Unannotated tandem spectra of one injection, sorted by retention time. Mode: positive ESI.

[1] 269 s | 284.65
132.065 (100), 160.059 (73), 114.054 (15), 86.059 (11), 74.059 (7), 88.038 (7), 102.054 (4), 60.043 (4), 133.067 (3), 56.047 (3)

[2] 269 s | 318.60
213.041 (100), 315.077 (84), 315.082 (76), 271.050 (67), 317.054 (62), 317.062 (32), 144.956 (21), 231.053 (20), 169.052 (19), 169.057 (17)

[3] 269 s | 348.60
331.069 (100), 331.075 (77), 113.105 (76), 273.065 (62), 245.071 (51), 245.067 (41), 303.026 (26), 112.098 (26), 187.049 (23), 113.101 (23)

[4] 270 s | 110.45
72.936 (100), 56.941 (72), 55.934 (61), 58.064 (58), 59.071 (17), 59.073 (17), 57.934 (16), 81.936 (10), 97.967 (9), 59.929 (6)

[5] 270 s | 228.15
144.958 (100), 72.936 (43), 132.064 (38), 116.961 (34), 56.048 (31), 113.961 (25), 154.952 (24), 102.055 (22), 102.052 (20), 126.947 (19)

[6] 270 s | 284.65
132.065 (100), 160.059 (66), 114.054 (14), 86.059 (10), 74.059 (6), 88.037 (6), 102.054 (4), 60.044 (3), 56.049 (3)

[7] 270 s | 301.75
132.064 (100), 160.059 (44), 133.067 (35), 161.062 (30), 161.059 (21), 86.058 (16), 114.054 (16), 74.059 (11), 88.037 (10), 56.049 (8)

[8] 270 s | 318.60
315.080 (100), 213.043 (86), 271.048 (63), 317.049 (57), 169.052 (20), 144.956 (18), 140.999 (16), 243.058 (16), 257.076 (13), 272.052 (12)

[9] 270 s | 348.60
273.065 (100), 331.072 (98), 273.060 (68), 113.107 (59), 245.069 (51), 245.073 (42), 187.053 (32), 112.097 (28), 347.013 (27), 197.036 (25)

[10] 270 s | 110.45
56.941 (100), 72.936 (93), 55.934 (76), 58.064 (71), 59.071 (19), 81.937 (18), 57.934 (17), 97.967 (11), 59.929 (7), 80.048 (6)

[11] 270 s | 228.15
144.958 (100), 72.936 (42), 113.961 (36), 56.049 (36), 116.963 (34), 132.064 (31), 102.054 (26), 126.945 (18), 154.953 (16), 93.068 (15)

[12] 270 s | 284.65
132.065 (100), 160.059 (65), 114.054 (16), 86.059 (10), 88.038 (7), 74.059 (6), 102.054 (4), 60.043 (4), 56.049 (3), 133.067 (3)

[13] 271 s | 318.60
213.045 (100), 315.075 (91), 271.048 (70), 317.057 (69), 169.056 (30), 316.085 (23), 144.958 (21), 231.058 (18), 182.041 (18), 140.996 (16)

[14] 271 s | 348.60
331.070 (100), 113.105 (48), 273.063 (47), 273.067 (42), 113.108 (41), 245.069 (34), 245.064 (32), 112.098 (31), 245.076 (30), 273.074 (26)

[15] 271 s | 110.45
72.936 (100), 55.934 (60), 56.942 (58), 58.064 (52), 59.072 (19), 57.933 (13), 81.937 (7), 97.967 (7), 80.048 (5), 59.929 (5)

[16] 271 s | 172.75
56.942 (100), 97.967 (60), 72.936 (32), 56.049 (29), 121.079 (28), 134.088 (28), 121.083 (25), 134.093 (18), 55.933 (16), 136.105 (15)

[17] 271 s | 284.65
132.065 (100), 160.059 (65), 114.054 (15), 86.059 (10), 74.059 (6), 88.038 (6), 102.054 (4), 56.049 (3), 60.044 (3)

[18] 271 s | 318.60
213.043 (100), 315.080 (95), 271.050 (83), 317.056 (71), 144.954 (34), 243.055 (25), 316.077 (21), 169.052 (16), 299.046 (16), 164.871 (13)

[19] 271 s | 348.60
331.074 (100), 331.067 (94), 273.065 (85), 113.107 (54), 245.073 (52), 273.058 (43), 245.066 (38), 113.110 (38), 285.062 (31), 331.085 (31)

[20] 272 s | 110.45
72.936 (100), 56.941 (76), 55.933 (62), 58.064 (61), 59.072 (18), 57.934 (18), 81.936 (12), 97.968 (7), 59.929 (6), 80.048 (6)

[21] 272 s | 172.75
56.941 (100), 97.967 (56), 121.079 (31), 72.936 (27), 134.088 (25), 121.083 (24), 56.049 (19), 136.103 (15), 100.931 (9), 55.933 (9)

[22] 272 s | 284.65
132.063 (100), 160.059 (68), 114.054 (15), 86.058 (10), 74.059 (7), 88.038 (6), 60.043 (5), 102.052 (4), 56.047 (3), 133.069 (3)

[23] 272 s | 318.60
315.077 (100), 271.050 (78), 213.043 (74), 317.059 (62), 315.085 (61), 317.054 (55), 315.070 (46), 315.090 (34), 144.956 (30), 271.062 (21)

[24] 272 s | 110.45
56.941 (100), 72.936 (93), 55.934 (87), 58.064 (62), 57.934 (19), 59.071 (18), 81.936 (15), 97.968 (11), 97.966 (9), 59.929 (8)

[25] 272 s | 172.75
56.942 (100), 97.968 (68), 121.081 (41), 134.089 (40), 72.936 (38), 134.086 (36), 56.048 (31), 72.938 (26), 136.106 (18), 135.042 (15)

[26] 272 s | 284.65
132.065 (100), 160.059 (71), 114.054 (17), 86.059 (10), 74.059 (8), 88.038 (6), 60.044 (3), 102.054 (3), 133.067 (3), 56.047 (3)

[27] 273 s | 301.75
132.063 (100), 160.059 (50), 133.067 (42), 161.060 (32), 161.064 (31), 114.054 (19), 86.058 (17), 74.059 (13), 88.037 (10), 56.048 (9)

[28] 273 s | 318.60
213.041 (100), 315.080 (81), 271.048 (71), 317.054 (64), 144.957 (20), 299.046 (18), 243.053 (17), 289.056 (16), 169.052 (16), 272.052 (14)

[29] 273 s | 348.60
331.069 (100), 331.074 (79), 273.067 (75), 273.062 (60), 113.105 (54), 331.061 (48), 245.071 (37), 303.029 (23), 347.015 (20), 113.101 (19)

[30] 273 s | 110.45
56.941 (100), 72.936 (88), 55.934 (85), 58.064 (70), 59.072 (20), 57.934 (16), 81.937 (15), 97.966 (9), 97.968 (7), 59.929 (7)

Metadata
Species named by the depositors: Water
Preparation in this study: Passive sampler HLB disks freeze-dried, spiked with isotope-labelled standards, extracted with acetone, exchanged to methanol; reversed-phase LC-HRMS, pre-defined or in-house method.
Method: in-house method, reversed-phase LC-HRMS
Material: river water passive sampler extract
Accession: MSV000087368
